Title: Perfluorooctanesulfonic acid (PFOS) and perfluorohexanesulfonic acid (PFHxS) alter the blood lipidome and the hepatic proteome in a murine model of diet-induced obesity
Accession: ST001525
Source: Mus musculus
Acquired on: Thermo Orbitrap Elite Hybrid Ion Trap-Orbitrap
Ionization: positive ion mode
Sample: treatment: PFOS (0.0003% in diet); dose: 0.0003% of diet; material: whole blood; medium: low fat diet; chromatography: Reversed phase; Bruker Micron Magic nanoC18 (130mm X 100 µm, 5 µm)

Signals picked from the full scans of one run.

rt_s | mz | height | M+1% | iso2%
2639 | 354.792 | 2.7e3 | - | -
2639 | 354.653 | 2.1e3 | - | -
2639 | 444.105 | 2.0e3 | - | -
2643 | 485.113 | 3.3e3 | - | -
2643 | 720.588 | 2.9e3 | - | -
2643 | 355.414 | 2.7e3 | - | -
2643 | 354.725 | 2.3e3 | - | -
2648 | 1022.237 | 3.1e4 | 81 | 49
2648 | 968.245 | 3.1e4 | 44 | -
2648 | 948.218 | 2.9e4 | 78 | 46
2648 | 1095.255 | 2.5e4 | 94 | 75
2648 | 1148.323 | 2.4e4 | 77 | -
2648 | 1073.306 | 2.4e4 | - | -
2648 | 788.615 | 2.4e4 | - | -
2648 | 734.567 | 2.3e4 | 41 | -
2648 | 782.186 | 2.2e4 | 47 | -
2648 | 389.112 | 2.1e4 | 22 | 28
2648 | 820.208 | 2.0e4 | 34 | -
2648 | 855.204 | 1.8e4 | - | -
2648 | 638.144 | 1.5e4 | - | -
2648 | 1333.343 | 1.4e4 | 120 | -
2648 | 786.598 | 1.3e4 | 47 | -
2648 | 1222.342 | 1.2e4 | - | -
2648 | 361.031 | 1.1e4 | - | -
2648 | 1075.304 | 1.1e4 | - | -
2648 | 433.064 | 1.1e4 | - | -
2648 | 857.183 | 1.0e4 | - | -
2648 | 565.565 | 1.0e4 | - | -
2648 | 363.022 | 1.0e4 | - | -
2648 | 524.114 | 9.9e3 | - | -
2648 | 1169.274 | 9.9e3 | 102 | -
2648 | 713.108 | 8.9e3 | - | -
2648 | 745.190 | 8.7e3 | - | -
2648 | 728.160 | 8.3e3 | - | -
2648 | 552.018 | 8.2e3 | - | -
2648 | 758.567 | 8.0e3 | - | -
2648 | 746.604 | 7.4e3 | - | -
2648 | 753.173 | 7.3e3 | - | -
2648 | 801.160 | 6.8e3 | - | -
2648 | 859.164 | 6.7e3 | - | -
2648 | 493.013 | 6.4e3 | - | -
2648 | 778.210 | 6.3e3 | - | -
2648 | 860.163 | 6.3e3 | - | -
2648 | 802.160 | 6.2e3 | 71 | -
2648 | 877.196 | 6.2e3 | - | -
2648 | 354.806 | 6.2e3 | - | -
2648 | 404.978 | 6.2e3 | - | -
2648 | 715.086 | 6.1e3 | - | -
2648 | 732.552 | 5.9e3 | - | -
2648 | 1099.256 | 5.9e3 | - | -
2648 | 478.997 | 5.4e3 | - | -
2648 | 785.128 | 5.3e3 | - | -
2648 | 428.739 | 4.9e3 | - | -
2648 | 1409.362 | 4.8e3 | - | -
2648 | 593.596 | 4.8e3 | - | -
2648 | 355.497 | 4.7e3 | - | -
2648 | 581.084 | 4.6e3 | - | -
2648 | 619.133 | 4.6e3 | - | -
2648 | 508.084 | 4.5e3 | - | -
2648 | 786.129 | 4.5e3 | - | -
2648 | 460.987 | 4.3e3 | - | -
2648 | 626.037 | 4.2e3 | - | -
2648 | 623.076 | 4.2e3 | - | -
2648 | 397.117 | 4.1e3 | - | -
2648 | 435.086 | 4.0e3 | - | -
2648 | 1056.274 | 3.9e3 | - | -
2648 | 354.544 | 3.8e3 | - | -
2648 | 538.143 | 3.7e3 | - | -
2648 | 683.006 | 3.5e3 | - | -
2648 | 355.450 | 3.4e3 | - | -
2648 | 492.034 | 3.4e3 | - | -
2648 | 563.144 | 3.4e3 | - | -
2648 | 355.357 | 3.3e3 | - | -
2648 | 604.157 | 3.3e3 | - | -
2648 | 403.018 | 3.3e3 | - | -
2648 | 911.235 | 3.3e3 | - | -
2648 | 354.627 | 3.0e3 | - | -
2648 | 535.005 | 3.0e3 | - | -
2648 | 355.577 | 2.9e3 | - | -
2651 | 359.069 | 2.1e4 | - | -
2651 | 397.274 | 6.6e3 | - | -
2651 | 429.705 | 3.7e3 | - | -
2651 | 355.489 | 3.4e3 | - | -
2651 | 429.597 | 3.1e3 | - | -
2651 | 428.388 | 2.8e3 | - | -
2651 | 355.374 | 2.2e3 | - | -
2655 | 463.130 | 3.0e4 | 29 | 20
2655 | 413.058 | 2.2e4 | 31 | -
2655 | 360.062 | 1.1e4 | - | -
2655 | 435.078 | 9.0e3 | - | -
2655 | 450.113 | 7.3e3 | - | -
2655 | 355.468 | 5.0e3 | - | -
2655 | 355.365 | 3.2e3 | - | -
2655 | 876.178 | 3.1e3 | - | -
2655 | 771.077 | 2.8e3 | - | -
2655 | 354.760 | 2.5e3 | - | -
2655 | 678.175 | 2.4e3 | - | -
2655 | 354.678 | 2.2e3 | - | -
2659 | 362.024 | 2.7e4 | - | -
2659 | 723.141 | 7.5e3 | - | -
2659 | 354.668 | 3.8e3 | - | -
2659 | 429.636 | 3.4e3 | - | -
2659 | 366.013 | 2.8e3 | - | -
2663 | 1004.243 | 2.8e4 | 77 | 46
2663 | 1003.241 | 2.8e4 | - | -
2663 | 929.223 | 2.7e4 | 81 | 74
2663 | 1225.298 | 2.6e4 | - | -
2663 | 1147.324 | 2.1e4 | - | -
2663 | 835.237 | 1.9e4 | - | -
2663 | 913.192 | 1.5e4 | 68 | 76
2663 | 1221.343 | 1.4e4 | - | -
2663 | 1299.316 | 1.3e4 | 121 | 108
2663 | 906.257 | 1.2e4 | - | -
2663 | 649.123 | 8.3e3 | 42 | -
2663 | 363.250 | 8.0e3 | - | -
2663 | 692.139 | 3.5e3 | - | -
2663 | 355.464 | 3.4e3 | - | -
2663 | 354.718 | 3.3e3 | - | -
2668 | 355.482 | 4.6e3 | - | -
2668 | 355.474 | 4.2e3 | - | -
2668 | 355.340 | 3.7e3 | - | -
2668 | 355.532 | 3.4e3 | - | -
2668 | 354.655 | 3.2e3 | - | -
2668 | 355.379 | 2.8e3 | - | -
2668 | 354.622 | 2.7e3 | - | -
2672 | 375.077 | 1.2e4 | - | -
2672 | 354.194 | 9.5e3 | - | -
2672 | 597.152 | 7.0e3 | - | -
2672 | 354.615 | 4.6e3 | - | -
2672 | 354.683 | 3.1e3 | - | -
2675 | 354.688 | 3.4e3 | - | -
2675 | 355.455 | 2.8e3 | - | -
2679 | 427.924 | 5.7e3 | - | -
2679 | 626.037 | 4.4e3 | - | -
2679 | 754.173 | 3.3e3 | - | -
2679 | 428.550 | 3.3e3 | - | -
2679 | 523.133 | 2.6e3 | - | -
2684 | 685.185 | 2.7e4 | - | -
2684 | 417.040 | 1.8e4 | - | -
2684 | 603.155 | 8.5e3 | 46 | -
2684 | 381.297 | 8.0e3 | - | -
2684 | 836.235 | 7.5e3 | 54 | -
2684 | 767.133 | 7.2e3 | - | -
2684 | 477.036 | 3.7e3 | - | -
2684 | 367.300 | 3.1e3 | - | -
2684 | 594.600 | 3.0e3 | - | -
2684 | 764.520 | 2.6e3 | - | -
2684 | 492.034 | 2.5e3 | - | -
2684 | 428.575 | 2.5e3 | - | -
2688 | 469.117 | 2.0e4 | 32 | 16
2688 | 508.104 | 8.6e3 | - | -
2688 | 857.203 | 7.2e3 | - | -
2688 | 402.021 | 5.6e3 | - | -
2688 | 397.117 | 4.5e3 | - | -
2688 | 413.267 | 4.3e3 | - | -
2688 | 490.091 | 3.7e3 | - | -
2688 | 647.182 | 3.5e3 | - | -
2688 | 367.336 | 3.4e3 | - | -
2688 | 429.682 | 3.3e3 | - | -
2688 | 517.122 | 3.1e3 | - | -
2688 | 485.114 | 2.9e3 | - | -
2688 | 443.068 | 2.9e3 | - | -
2688 | 535.005 | 2.7e3 | - | -
2688 | 531.101 | 2.6e3 | - | -
2688 | 383.101 | 2.5e3 | - | -
2692 | 790.621 | 3.5e3 | - | -
2692 | 551.503 | 3.5e3 | - | -
2700 | 369.086 | 2.6e4 | 24 | -
2700 | 370.121 | 4.3e3 | - | -
2700 | 428.740 | 3.9e3 | - | -
2700 | 460.988 | 3.7e3 | - | -
2700 | 491.088 | 3.5e3 | - | -
2700 | 444.104 | 3.2e3 | - | -
2721 | 778.210 | 9.1e3 | 58 | -
2725 | 609.988 | 5.1e3 | - | -
2725 | 641.088 | 4.7e3 | - | -
2725 | 593.120 | 3.4e3 | - | -
2730 | 1061.228 | 3.1e4 | 89 | 100
2730 | 734.567 | 3.1e4 | 36 | -
2730 | 1295.361 | 3.0e4 | 95 | 74
2730 | 527.159 | 3.0e4 | - | -
2730 | 562.144 | 2.9e4 | 35 | 28
2730 | 788.615 | 2.9e4 | 51 | -
2730 | 723.142 | 2.6e4 | 44 | -
2730 | 677.175 | 2.5e4 | 49 | 35
2730 | 1334.344 | 2.5e4 | 101 | 92
2730 | 987.209 | 2.3e4 | 94 | 65
2730 | 1294.361 | 2.1e4 | - | -
2730 | 767.134 | 2.1e4 | 59 | -
2730 | 1058.272 | 1.9e4 | - | -
2730 | 565.054 | 1.9e4 | 51 | 38
2730 | 713.108 | 1.9e4 | - | -
2730 | 1056.272 | 1.8e4 | - | -
2730 | 697.059 | 1.8e4 | - | -
2730 | 786.599 | 1.8e4 | 67 | -
2730 | 728.161 | 1.8e4 | - | -
2730 | 1333.343 | 1.8e4 | - | -
2730 | 839.173 | 1.7e4 | 69 | 53
2730 | 782.568 | 1.6e4 | - | -
2730 | 713.090 | 1.6e4 | 73 | 53
